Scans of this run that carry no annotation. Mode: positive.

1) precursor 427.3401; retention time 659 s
Peak	m/z	I(rel)
1	427.3390	100.0
2	425.3562	2.7

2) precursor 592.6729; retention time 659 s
Peak	m/z	I(rel)
1	592.6748	100.0
2	589.4196	4.0
3	590.4001	3.0

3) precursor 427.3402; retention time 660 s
Peak	m/z	I(rel)
1	427.3384	100.0

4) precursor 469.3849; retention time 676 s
Peak	m/z	I(rel)
1	469.3880	100.0
2	466.5316	4.1

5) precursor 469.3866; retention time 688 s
Peak	m/z	I(rel)
1	469.3858	100.0
2	466.5407	5.6

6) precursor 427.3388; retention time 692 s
Peak	m/z	I(rel)
1	427.3378	100.0
2	425.3576	2.3

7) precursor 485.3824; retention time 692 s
Peak	m/z	I(rel)
1	485.3815	100.0
2	483.4077	2.7

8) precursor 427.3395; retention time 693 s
Peak	m/z	I(rel)
1	427.3381	100.0
2	203.0499	3.5
3	425.2918	2.3

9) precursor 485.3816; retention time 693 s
Peak	m/z	I(rel)
1	485.3808	100.0

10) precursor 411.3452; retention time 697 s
Peak	m/z	I(rel)
1	411.3430	100.0

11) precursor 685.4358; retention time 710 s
Peak	m/z	I(rel)
1	685.4366	100.0
2	683.4349	0.6

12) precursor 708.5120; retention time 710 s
Peak	m/z	I(rel)
1	607.3897	100.0
2	551.3281	91.4
3	663.4544	83.4
4	495.2639	58.6
5	706.5273	47.3
6	664.4576	32.0
7	608.3912	31.2
8	552.3279	30.2
9	496.2725	18.8
10	439.2044	14.1
11	609.3996	12.0
12	553.3311	8.8
13	665.4562	8.4
14	686.4553	6.2

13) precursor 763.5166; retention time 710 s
Peak	m/z	I(rel)
1	101.0712	100.0
2	102.0749	10.8
3	761.5785	10.0

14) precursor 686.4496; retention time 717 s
Peak	m/z	I(rel)
1	686.4507	100.0
2	683.4384	10.7
3	684.5245	9.5
4	670.7814	7.0
5	684.4394	6.9
6	568.3704	6.1
7	671.1140	5.3

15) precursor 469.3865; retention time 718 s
Peak	m/z	I(rel)
1	469.3875	100.0
2	469.3056	4.8

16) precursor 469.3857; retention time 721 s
Peak	m/z	I(rel)
1	469.3861	100.0
2	469.3064	5.6

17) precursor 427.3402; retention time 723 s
Peak	m/z	I(rel)
1	427.3404	100.0
2	203.0533	2.0

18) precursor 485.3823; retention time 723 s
Peak	m/z	I(rel)
1	485.3804	100.0
2	485.2889	3.6

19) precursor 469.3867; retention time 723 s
Peak	m/z	I(rel)
1	469.3864	100.0
2	466.5302	4.3

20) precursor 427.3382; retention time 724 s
Peak	m/z	I(rel)
1	427.3395	100.0
2	387.2313	2.3

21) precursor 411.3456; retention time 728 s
Peak	m/z	I(rel)
1	411.3438	100.0
2	410.4755	5.2

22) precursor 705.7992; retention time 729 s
Peak	m/z	I(rel)
1	705.7972	100.0
2	703.6201	25.7
3	703.5378	19.2
4	704.2629	9.4
5	703.4768	6.4
6	704.1254	5.3

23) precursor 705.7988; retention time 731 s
Peak	m/z	I(rel)
1	705.8004	100.0
2	703.6202	22.2
3	703.5418	19.0
4	703.4863	13.3
5	704.0703	12.5
6	533.3203	10.1
7	565.4124	9.2
8	452.2929	8.5
9	690.8100	8.0
10	539.3512	7.2
11	690.4706	7.1
12	226.9511	6.8

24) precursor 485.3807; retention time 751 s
Peak	m/z	I(rel)
1	485.3823	100.0
2	135.0068	2.0

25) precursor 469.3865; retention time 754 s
Peak	m/z	I(rel)
1	469.3860	100.0
2	469.3076	4.0

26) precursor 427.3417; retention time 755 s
Peak	m/z	I(rel)
1	427.3396	100.0
2	425.3624	2.4

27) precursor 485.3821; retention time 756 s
Peak	m/z	I(rel)
1	485.3826	100.0
2	135.0090	2.1

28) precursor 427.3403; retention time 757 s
Peak	m/z	I(rel)
1	427.3408	100.0
2	425.2844	2.5
3	158.9638	1.7

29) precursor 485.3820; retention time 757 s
Peak	m/z	I(rel)
1	485.3810	100.0
2	485.2879	2.8

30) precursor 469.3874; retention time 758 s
Peak	m/z	I(rel)
1	469.3854	100.0
2	466.5349	4.2

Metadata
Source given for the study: food metagenome
Acquired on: maXis
Sample: extract: ethanol; material: yerba mate; setting: food; food type: Tea_leaf_unsweetened; method: C18 RP-UHPLC, positive mode, Bruker maXis Impact
Project: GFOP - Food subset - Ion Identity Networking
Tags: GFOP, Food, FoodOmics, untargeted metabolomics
